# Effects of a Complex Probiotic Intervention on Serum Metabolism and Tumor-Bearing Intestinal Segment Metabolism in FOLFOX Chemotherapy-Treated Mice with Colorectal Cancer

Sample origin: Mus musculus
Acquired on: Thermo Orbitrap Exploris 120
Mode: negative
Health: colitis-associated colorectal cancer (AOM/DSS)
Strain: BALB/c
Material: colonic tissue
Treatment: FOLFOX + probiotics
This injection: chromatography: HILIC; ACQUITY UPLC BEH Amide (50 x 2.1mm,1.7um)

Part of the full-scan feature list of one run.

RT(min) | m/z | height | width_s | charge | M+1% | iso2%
4.22 | 287.952 | 5.9e5 | 18 | - | - | -
4.22 | 146.045 | 5.7e5 | 8 | - | - | -
4.22 | 199.001 | 4.8e5 | 9 | - | - | -
4.22 | 271.999 | 4.2e5 | 8 | - | - | -
4.22 | 132.995 | 3.6e5 | 20 | - | - | -
4.22 | 190.035 | 3.6e5 | 3 | - | - | -
4.22 | 274.032 | 3.0e5 | 12 | - | - | -
4.22 | 146.965 | 2.9e5 | 19 | - | - | -
4.22 | 366.926 | 2.5e5 | 14 | 1 | 24 | -
4.22 | 625.159 | 1.7e5 | 4 | - | - | -
4.22 | 290.944 | 1.5e5 | 21 | - | - | -
4.22 | 101.980 | 1.5e5 | 20 | - | - | -
4.23 | 210.972 | 1.4e6 | 20 | - | - | -
4.23 | 194.905 | 6.9e5 | 18 | - | - | -
4.23 | 254.014 | 5.6e5 | 18 | - | - | -
4.23 | 243.061 | 4.6e5 | 3 | - | - | -
4.23 | 425.079 | 3.7e5 | 3 | - | - | -
4.23 | 154.062 | 3.5e5 | 23 | - | - | -
4.23 | 145.014 | 3.1e5 | 6 | - | - | -
4.23 | 262.953 | 2.9e5 | 17 | - | - | -
4.23 | 235.953 | 2.5e5 | 14 | - | - | -
4.23 | 173.965 | 2.3e5 | 19 | - | - | -
4.23 | 200.965 | 1.7e5 | 18 | - | - | -
4.24 | 384.032 | 7.8e5 | 3 | 1 | 10 | -
4.24 | 205.035 | 4.5e5 | 7 | - | - | -
4.24 | 281.014 | 4.0e5 | 19 | - | - | -
4.24 | 289.948 | 2.7e5 | 16 | - | - | -
4.24 | 402.043 | 2.2e5 | 3 | - | - | -
4.24 | 348.915 | 1.5e5 | 15 | - | - | -
4.25 | 651.095 | 1.3e6 | 3 | 1 | 25 | 5
4.25 | 673.077 | 3.2e5 | 3 | - | - | -
4.25 | 629.052 | 3.0e5 | 3 | - | - | -
4.25 | 325.044 | 2.1e5 | 3 | - | - | -
4.26 | 117.019 | 9.6e5 | 5 | - | - | -
4.26 | 297.069 | 7.2e5 | 3 | - | - | -
4.26 | 535.116 | 4.9e5 | 3 | - | - | -
4.26 | 504.083 | 3.4e5 | 3 | - | - | -
4.26 | 313.043 | 3.0e5 | 3 | - | - | -
4.26 | 445.085 | 2.9e5 | 3 | - | - | -
4.26 | 161.009 | 2.8e5 | 5 | - | - | -
4.26 | 242.990 | 2.7e5 | 8 | - | - | -
4.26 | 373.054 | 2.4e5 | 3 | - | - | -
4.26 | 505.106 | 1.8e5 | 3 | - | - | -
4.26 | 329.020 | 1.8e5 | 5 | - | - | -
4.26 | 429.018 | 1.7e5 | 4 | - | - | -
4.26 | 520.056 | 1.7e5 | 3 | - | - | -
4.26 | 257.077 | 1.6e5 | 3 | - | - | -
4.26 | 356.988 | 1.6e5 | 8 | - | - | -
4.26 | 319.051 | 1.5e5 | 3 | - | - | -
4.28 | 247.056 | 8.7e5 | 3 | - | - | -
4.28 | 166.975 | 7.9e5 | 4 | - | - | -
4.28 | 229.046 | 5.2e5 | 3 | - | - | -
4.28 | 196.975 | 4.9e5 | 3 | - | - | -
4.28 | 221.059 | 2.9e5 | 15 | - | - | -
4.28 | 269.942 | 1.9e5 | 19 | - | - | -
4.29 | 270.938 | 6.9e5 | 19 | - | - | -
4.29 | 274.140 | 6.8e5 | 4 | 1 | 12 | -
4.29 | 282.974 | 5.4e5 | 20 | - | - | -
4.29 | 330.995 | 4.2e5 | 18 | - | - | -
4.29 | 448.003 | 3.2e5 | 5 | - | - | -
4.29 | 431.069 | 3.2e5 | 3 | - | - | -
4.29 | 209.975 | 3.2e5 | 22 | - | - | -
4.29 | 338.065 | 3.0e5 | 3 | - | - | -
4.29 | 332.109 | 2.0e5 | 3 | - | - | -
4.29 | 336.999 | 2.0e5 | 12 | - | - | -
4.29 | 235.008 | 1.9e5 | 23 | - | - | -
4.29 | 273.001 | 1.6e5 | 5 | - | - | -
4.30 | 232.952 | 1.7e6 | 4 | - | - | -
4.30 | 310.929 | 7.3e5 | 3 | - | - | -
4.30 | 214.941 | 7.0e5 | 4 | - | - | -
4.30 | 254.899 | 6.7e5 | 3 | - | - | -
4.30 | 324.972 | 3.5e5 | 3 | - | - | -
4.30 | 384.993 | 3.0e5 | 3 | - | - | -
4.30 | 252.942 | 1.9e5 | 4 | - | - | -
4.30 | 288.995 | 1.8e5 | 8 | - | - | -
4.30 | 240.073 | 1.8e5 | 3 | - | - | -
4.30 | 318.093 | 1.7e5 | 7 | - | - | -
4.30 | 354.982 | 1.6e5 | 3 | - | - | -
4.31 | 310.956 | 1.6e6 | 3 | - | - | -
4.31 | 244.969 | 8.9e5 | 4 | - | - | -
4.31 | 628.067 | 2.5e5 | 6 | - | - | -
4.31 | 581.085 | 2.1e5 | 3 | - | - | -
4.31 | 176.956 | 2.0e5 | 5 | - | - | -
4.31 | 370.923 | 1.6e5 | 3 | - | - | -
4.31 | 323.047 | 1.6e5 | 5 | - | - | -
4.32 | 445.014 | 3.6e5 | 5 | - | - | -
4.32 | 652.078 | 1.6e5 | 3 | - | - | -
4.33 | 549.061 | 2.5e5 | 5 | - | - | -
4.33 | 436.986 | 1.5e5 | 6 | - | - | -
4.34 | 362.049 | 1.2e6 | 5 | 1 | 10 | -
4.34 | 217.002 | 7.5e5 | 25 | 1 | 9 | -
4.34 | 341.024 | 5.9e5 | 12 | - | - | -
4.34 | 189.003 | 5.1e5 | 4 | - | - | -
4.34 | 370.999 | 1.8e5 | 12 | - | - | -
4.34 | 172.957 | 1.5e5 | 20 | - | - | -
4.36 | 201.025 | 9.0e5 | 26 | - | - | -
4.36 | 165.019 | 7.9e5 | 73 | - | - | -
4.36 | 293.996 | 5.9e5 | 7 | - | - | -
4.36 | 311.096 | 3.5e5 | 3 | - | - | -
4.36 | 271.104 | 2.1e5 | 3 | - | - | -
4.36 | 343.999 | 2.1e5 | 12 | - | - | -
4.36 | 549.143 | 2.0e5 | 3 | - | - | -
4.36 | 337.054 | 1.6e5 | 5 | - | - | -
4.37 | 610.111 | 5.7e5 | 3 | 1 | 23 | -
4.37 | 372.969 | 5.1e5 | 7 | 1 | 16 | -
4.37 | 368.058 | 4.5e5 | 5 | - | - | -
4.37 | 337.039 | 2.0e5 | 7 | - | - | -
4.38 | 640.138 | 9.7e5 | 3 | 1 | 22 | -
4.38 | 463.035 | 2.8e5 | 3 | - | - | -
4.38 | 480.998 | 2.4e5 | 5 | - | - | -
4.39 | 446.140 | 9.0e5 | 3 | - | - | -
4.39 | 447.061 | 6.7e5 | 3 | 1 | 16 | -
4.39 | 385.006 | 1.5e5 | 6 | - | - | -
4.40 | 579.025 | 3.4e5 | 3 | - | - | -
4.40 | 545.039 | 2.6e5 | 5 | - | - | -
4.41 | 349.016 | 6.7e5 | 3 | - | - | -
4.41 | 685.108 | 5.4e5 | 4 | 1 | 24 | 12
4.41 | 639.009 | 4.0e5 | 3 | - | - | -
4.41 | 292.946 | 2.6e5 | 3 | - | - | -
4.41 | 541.033 | 2.6e5 | 3 | - | - | -
4.41 | 87.008 | 2.1e5 | 73 | - | - | -
4.41 | 668.074 | 1.6e5 | 3 | - | - | -
4.41 | 557.006 | 1.5e5 | 3 | - | - | -
4.42 | 378.980 | 1.1e6 | 4 | 1 | 8 | -
4.42 | 523.056 | 1.1e6 | 7 | 1 | 18 | 10
4.42 | 476.957 | 1.0e6 | 3 | 1 | 9 | -
4.42 | 347.001 | 8.1e5 | 5 | 1 | 10 | -
4.42 | 310.956 | 8.0e5 | 4 | - | - | -
4.42 | 184.985 | 7.3e5 | 10 | - | - | -
4.42 | 394.954 | 4.2e5 | 4 | - | - | -
4.42 | 258.037 | 3.7e5 | 6 | - | - | -
4.42 | 445.014 | 3.7e5 | 5 | - | - | -
4.42 | 451.048 | 3.6e5 | 4 | - | - | -
4.42 | 492.931 | 3.6e5 | 4 | - | - | -
4.42 | 416.965 | 3.5e5 | 3 | - | - | -
4.42 | 617.027 | 2.8e5 | 3 | - | - | -
4.42 | 358.947 | 2.7e5 | 3 | 1 | 16 | -
4.42 | 429.019 | 2.7e5 | 4 | - | - | -
4.42 | 736.985 | 2.6e5 | 3 | - | - | -
4.42 | 498.939 | 2.4e5 | 3 | - | - | -
4.42 | 489.040 | 2.3e5 | 4 | - | - | -
4.42 | 596.915 | 2.0e5 | 3 | - | - | -
4.42 | 314.975 | 1.9e5 | 2 | - | - | -
4.42 | 340.967 | 1.8e5 | 5 | - | - | -
4.42 | 612.889 | 1.7e5 | 3 | - | - | -
4.42 | 514.913 | 1.6e5 | 3 | - | - | -
4.42 | 654.982 | 1.5e5 | 3 | - | - | -
4.42 | 518.066 | 1.4e5 | 3 | - | - | -
4.43 | 574.934 | 7.3e5 | 4 | - | - | -
4.43 | 254.899 | 5.6e5 | 6 | - | - | -
4.43 | 662.155 | 4.3e5 | 3 | 1 | 25 | 11
4.43 | 590.907 | 3.2e5 | 4 | - | - | -
4.43 | 387.009 | 2.2e5 | 8 | - | - | -
4.43 | 324.972 | 2.2e5 | 5 | - | - | -
4.43 | 330.574 | 2.1e5 | 4 | - | - | -
4.43 | 672.909 | 2.0e5 | 3 | - | - | -
4.43 | 352.860 | 1.8e5 | 5 | - | - | -
4.43 | 496.931 | 1.7e5 | 4 | - | - | -
4.43 | 694.891 | 1.6e5 | 3 | - | - | -
4.43 | 312.918 | 1.6e5 | 4 | - | - | -
4.43 | 242.990 | 1.6e5 | 7 | - | - | -
4.45 | 252.942 | 1.0e6 | 5 | - | - | -
4.45 | 454.975 | 9.9e5 | 4 | 1 | 7 | -
4.45 | 273.001 | 8.8e5 | 3 | - | - | -
4.45 | 252.951 | 6.9e5 | 6 | - | - | -
4.45 | 370.979 | 3.2e5 | 3 | - | - | -
4.45 | 510.860 | 2.5e5 | 20 | - | - | -
4.45 | 533.030 | 2.0e5 | 3 | - | - | -
4.45 | 532.841 | 1.9e5 | 4 | - | - | -
4.45 | 326.988 | 1.7e5 | 14 | - | - | -
4.45 | 526.831 | 1.7e5 | 21 | - | - | -
4.46 | 412.881 | 1.1e6 | 21 | - | - | -
4.46 | 194.937 | 8.3e5 | 20 | - | - | -
4.46 | 428.855 | 4.5e5 | 21 | - | - | -
4.46 | 582.116 | 3.6e5 | 3 | - | - | -
4.46 | 266.967 | 1.7e5 | 9 | - | - | -
4.46 | 693.970 | 1.6e5 | 5 | - | - | -
4.46 | 314.027 | 1.6e5 | 3 | - | - | -
4.47 | 651.876 | 3.8e5 | 9 | - | - | -
4.47 | 553.901 | 3.2e5 | 9 | - | - | -
4.47 | 400.040 | 2.0e5 | 6 | - | - | -
4.47 | 749.853 | 1.8e5 | 10 | - | - | -
4.47 | 595.993 | 1.7e5 | 6 | - | - | -
4.48 | 673.858 | 1.5e5 | 9 | - | - | -
4.48 | 196.950 | 1.5e5 | 21 | - | - | -
4.49 | 387.116 | 8.9e5 | 5 | 1 | 12 | -
4.49 | 390.899 | 4.0e5 | 11 | - | - | -
4.49 | 222.014 | 2.2e5 | 8 | - | - | -
4.49 | 256.969 | 2.0e5 | 3 | - | - | -
4.49 | 275.016 | 2.0e5 | 7 | - | - | -
4.49 | 212.980 | 1.5e5 | 3 | - | - | -
4.50 | 335.965 | 7.0e5 | 7 | - | - | -
4.50 | 574.959 | 7.0e5 | 6 | - | - | -
4.50 | 433.941 | 6.8e5 | 7 | - | - | -
4.50 | 531.918 | 6.8e5 | 9 | - | - | -
4.50 | 715.979 | 5.8e5 | 5 | 1 | 10 | -
4.50 | 770.913 | 4.6e5 | 5 | - | - | -
4.50 | 813.957 | 4.6e5 | 5 | - | - | -
4.50 | 258.985 | 4.2e5 | 3 | - | - | -
4.50 | 596.942 | 3.6e5 | 6 | - | - | -
4.50 | 618.002 | 3.4e5 | 5 | - | - | -
4.50 | 234.940 | 3.0e5 | 3 | - | - | -
4.50 | 400.988 | 2.7e5 | 6 | - | - | -
4.50 | 476.983 | 2.4e5 | 6 | - | - | -
4.50 | 835.938 | 1.8e5 | 5 | - | - | -
4.50 | 303.012 | 1.7e5 | 5 | - | - | -
4.50 | 136.964 | 1.7e5 | 4 | - | - | -
4.50 | 933.914 | 1.5e5 | 4 | - | - | -
4.50 | 379.006 | 1.5e5 | 5 | - | - | -
4.50 | 857.001 | 1.5e5 | 4 | - | - | -
4.50 | 868.890 | 1.5e5 | 5 | - | - | -
4.51 | 672.937 | 9.8e5 | 6 | 1 | 6 | 5
4.51 | 259.970 | 7.9e5 | 8 | - | - | -
4.51 | 357.946 | 7.3e5 | 8 | - | - | -
4.51 | 455.924 | 6.0e5 | 9 | - | - | -
4.51 | 694.919 | 5.6e5 | 6 | - | - | -
4.51 | 158.925 | 5.5e5 | 20 | - | - | -
4.51 | 281.030 | 4.7e5 | 5 | - | - | -
4.51 | 296.981 | 4.0e5 | 17 | - | - | -
4.51 | 792.895 | 3.2e5 | 6 | - | - | -
4.51 | 373.921 | 2.9e5 | 8 | - | - | -
4.51 | 219.977 | 2.7e5 | 7 | - | - | -
4.51 | 710.892 | 2.6e5 | 6 | - | - | -
4.51 | 498.966 | 2.4e5 | 6 | - | - | -
4.51 | 911.932 | 2.3e5 | 5 | - | - | -
4.51 | 737.961 | 2.1e5 | 5 | - | - | -
4.51 | 569.873 | 2.0e5 | 9 | - | - | -
4.53 | 209.029 | 3.9e5 | 71 | - | - | -
4.53 | 629.894 | 2.7e5 | 9 | - | - | -
4.53 | 275.943 | 2.5e5 | 9 | - | - | -
4.53 | 471.897 | 2.4e5 | 9 | - | - | -
4.53 | 667.849 | 1.8e5 | 9 | - | - | -
4.55 | 462.065 | 1.7e6 | 3 | 1 | 16 | -
4.55 | 400.027 | 1.3e6 | 3 | - | - | -
4.55 | 230.529 | 9.4e5 | 3 | - | - | -
4.55 | 560.042 | 5.8e5 | 3 | - | - | -
4.55 | 554.121 | 3.7e5 | 4 | - | - | -
4.55 | 667.062 | 2.6e5 | 3 | 1 | 29 | 59
4.55 | 850.137 | 1.9e5 | 3 | - | - | -
4.55 | 333.027 | 1.5e5 | 3 | - | - | -
4.56 | 807.096 | 3.5e5 | 3 | - | - | -
4.56 | 633.124 | 3.0e5 | 3 | - | - | -
4.56 | 165.040 | 2.9e5 | 71 | - | - | -
4.56 | 306.065 | 2.4e5 | 3 | - | - | -
4.56 | 731.101 | 2.3e5 | 3 | 1 | 25 | -
4.56 | 752.161 | 1.7e5 | 3 | - | - | -
4.59 | 812.960 | 1.9e5 | 7 | - | - | -
4.61 | 519.030 | 5.1e5 | 6 | 1 | 8 | -
4.61 | 617.006 | 2.7e5 | 6 | - | - | -
4.61 | 714.983 | 2.5e5 | 7 | - | - | -
4.62 | 421.053 | 3.0e5 | 7 | - | - | -
4.62 | 392.071 | 2.8e5 | 5 | - | - | -
4.62 | 323.077 | 2.5e5 | 6 | 1 | 26 | -
4.63 | 168.042 | 1.5e6 | 7 | 1 | 6 | -
4.63 | 561.077 | 4.1e5 | 6 | 1 | 17 | -
4.63 | 191.030 | 3.8e5 | 33 | - | - | -
4.63 | 757.030 | 2.7e5 | 7 | - | - | -
4.63 | 425.144 | 1.6e5 | 5 | - | - | -
4.63 | 415.967 | 1.6e5 | 9 | - | - | -
4.63 | 583.059 | 1.5e5 | 5 | - | - | -
4.63 | 709.896 | 1.4e5 | 9 | - | - | -
4.63 | 241.058 | 1.4e5 | 9 | - | - | -
4.64 | 475.988 | 1.7e6 | 9 | 1 | 6 | 5
4.64 | 378.011 | 1.1e6 | 8 | 1 | 7 | 4
4.64 | 573.964 | 8.9e5 | 9 | - | - | -
4.64 | 497.970 | 4.6e5 | 9 | - | - | -
4.64 | 595.947 | 4.3e5 | 10 | - | - | -
4.64 | 399.993 | 3.8e5 | 10 | - | - | -
4.64 | 659.053 | 3.5e5 | 5 | 1 | 21 | -
4.64 | 463.100 | 3.0e5 | 7 | - | - | -
4.64 | 671.941 | 2.8e5 | 9 | - | - | -
4.64 | 855.007 | 2.2e5 | 7 | - | - | -
4.65 | 791.899 | 1.6e5 | 9 | - | - | -
4.65 | 362.037 | 1.5e5 | 10 | - | - | -
4.66 | 513.944 | 2.0e5 | 9 | - | - | -
4.66 | 611.920 | 1.8e5 | 9 | - | - | -
4.67 | 693.923 | 3.0e5 | 9 | - | - | -
4.67 | 368.998 | 2.5e5 | 7 | - | - | -
4.71 | 197.894 | 1.7e5 | 24 | - | - | -
4.71 | 414.845 | 1.6e5 | 20 | - | - | -
4.72 | 334.878 | 8.0e5 | 9 | 1 | 6 | -
4.72 | 512.821 | 2.6e5 | 20 | - | - | -
4.72 | 548.814 | 2.2e5 | 9 | - | - | -
4.73 | 196.894 | 1.5e6 | 24 | - | - | -
4.73 | 314.904 | 1.3e6 | 41 | - | - | -
4.73 | 236.902 | 9.4e5 | 12 | - | - | -
4.73 | 198.917 | 4.8e5 | 47 | - | - | -
4.73 | 330.879 | 4.5e5 | 40 | - | - | -
4.73 | 434.865 | 3.0e5 | 30 | - | - | -
4.73 | 532.841 | 2.6e5 | 8 | - | - | -
4.73 | 454.837 | 1.8e5 | 30 | - | - | -
4.73 | 534.803 | 1.6e5 | 9 | - | - | -
4.74 | 254.912 | 1.5e6 | 12 | - | - | -
4.74 | 216.928 | 1.2e6 | 47 | - | - | -
4.74 | 232.902 | 3.9e5 | 47 | - | - | -
4.74 | 314.880 | 3.2e5 | 9 | - | - | -
4.74 | 450.838 | 2.6e5 | 29 | - | - | -
4.74 | 274.871 | 1.9e5 | 9 | - | - | -
4.74 | 312.941 | 1.5e5 | 9 | - | - | -
4.75 | 186.964 | 9.4e5 | 26 | - | - | -
4.75 | 291.082 | 2.1e5 | 9 | - | - | -
4.76 | 625.184 | 1.8e5 | 3 | - | - | -
4.77 | 684.969 | 1.8e5 | 8 | - | - | -
4.78 | 467.034 | 8.7e5 | 9 | 1 | 8 | -
4.78 | 271.080 | 6.4e5 | 10 | 1 | 6 | -
4.78 | 391.039 | 4.9e5 | 15 | - | - | -
4.78 | 565.010 | 3.4e5 | 9 | - | - | -
4.78 | 586.993 | 3.2e5 | 10 | - | - | -
4.78 | 131.082 | 2.3e5 | 10 | - | - | -
4.78 | 641.144 | 2.1e5 | 6 | - | - | -
4.78 | 413.021 | 1.5e5 | 20 | - | - | -
4.78 | 602.966 | 1.5e5 | 10 | - | - | -
4.80 | 293.062 | 6.1e5 | 14 | - | - | -
4.80 | 489.017 | 4.2e5 | 10 | 1 | 8 | -
4.80 | 255.106 | 3.9e5 | 17 | - | - | -
4.80 | 369.058 | 3.3e5 | 10 | - | - | -
4.80 | 543.168 | 2.6e5 | 6 | 1 | 23 | -
4.80 | 445.191 | 2.1e5 | 7 | - | - | -
4.80 | 504.991 | 1.7e5 | 10 | - | - | -
4.80 | 156.936 | 1.5e5 | 10 | - | - | -
4.81 | 343.993 | 9.7e5 | 9 | 1 | 13 | -
4.81 | 228.920 | 9.7e5 | 9 | - | - | -
4.81 | 608.975 | 1.6e5 | 12 | - | - | -
4.82 | 309.036 | 2.2e5 | 14 | - | - | -
4.82 | 510.999 | 1.6e5 | 15 | - | - | -
4.83 | 281.014 | 2.0e5 | 31 | - | - | -
4.84 | 282.974 | 6.8e5 | 28 | - | - | -
4.84 | 407.013 | 1.5e5 | 13 | - | - | -
4.85 | 145.098 | 1.5e6 | 8 | 1 | 7 | -
4.85 | 159.965 | 4.0e5 | 47 | - | - | -
4.85 | 243.074 | 1.5e5 | 10 | - | - | -
4.86 | 265.056 | 3.3e5 | 10 | - | - | -
4.86 | 281.978 | 1.6e5 | 28 | - | - | -
4.87 | 323.145 | 3.5e5 | 7 | 1 | 12 | -
4.87 | 421.121 | 2.6e5 | 5 | - | - | -
4.89 | 90.027 | 1.9e5 | 85 | - | - | -
4.90 | 274.989 | 2.2e5 | 25 | - | - | -
4.93 | 352.860 | 3.1e5 | 33 | - | - | -
4.98 | 118.998 | 4.3e5 | 32 | - | - | -
4.98 | 336.886 | 4.1e5 | 32 | - | - | -
5.00 | 116.982 | 2.1e5 | 34 | - | - | -
5.02 | 177.003 | 1.4e5 | 30 | - | - | -
5.04 | 209.975 | 2.1e5 | 32 | - | - | -
5.04 | 269.942 | 2.1e5 | 32 | - | - | -
5.05 | 293.996 | 4.4e5 | 23 | - | - | -
5.05 | 330.996 | 2.2e5 | 26 | - | - | -
5.09 | 210.972 | 8.5e5 | 33 | - | - | -
5.10 | 246.949 | 3.7e5 | 31 | - | - | -
5.10 | 274.871 | 2.7e5 | 14 | - | - | -
5.13 | 196.894 | 7.5e5 | 17 | - | - | -
5.13 | 314.879 | 3.1e5 | 18 | - | - | -
5.13 | 310.854 | 2.8e5 | 17 | - | - | -
5.13 | 308.854 | 1.5e5 | 18 | - | - | -
5.15 | 294.992 | 1.7e6 | 23 | - | - | -
5.15 | 287.952 | 1.1e6 | 21 | - | - | -
5.15 | 270.938 | 8.1e5 | 32 | - | - | -
5.15 | 371.973 | 5.4e5 | 16 | - | - | -
5.15 | 312.854 | 4.0e5 | 16 | - | - | -
5.15 | 290.945 | 3.2e5 | 20 | - | - | -
5.15 | 348.915 | 3.0e5 | 21 | 1 | 21 | -
5.15 | 385.005 | 2.4e5 | 18 | - | - | -
5.15 | 356.860 | 2.1e5 | 31 | - | - | -
5.15 | 314.858 | 1.5e5 | 16 | - | - | -
5.15 | 396.854 | 1.5e5 | 21 | - | - | -
5.16 | 195.905 | 8.8e5 | 19 | 1 | 9 | -
5.16 | 289.948 | 5.2e5 | 21 | 1 | 13 | -
5.16 | 312.890 | 4.7e5 | 10 | 1 | 17 | -
5.16 | 330.900 | 3.1e5 | 12 | 1 | 14 | -
5.16 | 306.856 | 2.4e5 | 16 | - | - | -
5.16 | 84.951 | 2.0e5 | 35 | - | - | -
5.16 | 311.855 | 1.8e5 | 18 | - | - | -
5.16 | 274.880 | 1.6e5 | 19 | - | - | -
5.17 | 234.913 | 1.1e6 | 16 | - | - | -
5.17 | 252.923 | 8.8e5 | 14 | - | - | -
5.17 | 340.929 | 7.3e5 | 20 | 1 | 17 | -
5.17 | 350.859 | 3.8e5 | 11 | 1 | 27 | -
5.17 | 450.947 | 3.3e5 | 12 | 1 | 21 | -
5.17 | 192.911 | 2.8e5 | 17 | - | - | -
5.17 | 309.855 | 2.4e5 | 18 | - | - | -
5.17 | 276.894 | 2.4e5 | 25 | - | - | -
5.17 | 260.975 | 1.8e5 | 30 | - | - | -
5.18 | 366.926 | 1.2e6 | 14 | 1 | 17 | 8
5.18 | 262.952 | 1.2e6 | 23 | - | - | -
5.18 | 82.954 | 5.8e5 | 32 | - | - | -
5.18 | 313.003 | 4.3e5 | 26 | - | - | -
5.18 | 273.882 | 4.0e5 | 17 | - | - | -
5.18 | 365.929 | 3.1e5 | 14 | - | - | -
5.18 | 444.903 | 2.6e5 | 11 | 1 | 24 | 13
5.18 | 196.903 | 2.5e5 | 20 | - | - | -
5.18 | 390.831 | 1.8e5 | 10 | - | - | -
5.18 | 294.905 | 1.5e5 | 20 | - | - | -
5.18 | 301.905 | 1.4e5 | 25 | - | - | -
5.19 | 178.972 | 7.3e5 | 46 | - | - | -
5.19 | 166.983 | 5.3e5 | 36 | - | - | -
5.19 | 298.931 | 3.3e5 | 27 | - | - | -
5.19 | 390.980 | 2.5e5 | 20 | 1 | 17 | -
5.19 | 132.030 | 2.2e5 | 35 | - | - | -
5.20 | 200.943 | 1.9e5 | 20 | - | - | -
5.21 | 181.947 | 3.4e5 | 37 | - | - | -
5.21 | 154.062 | 2.9e5 | 39 | - | - | -
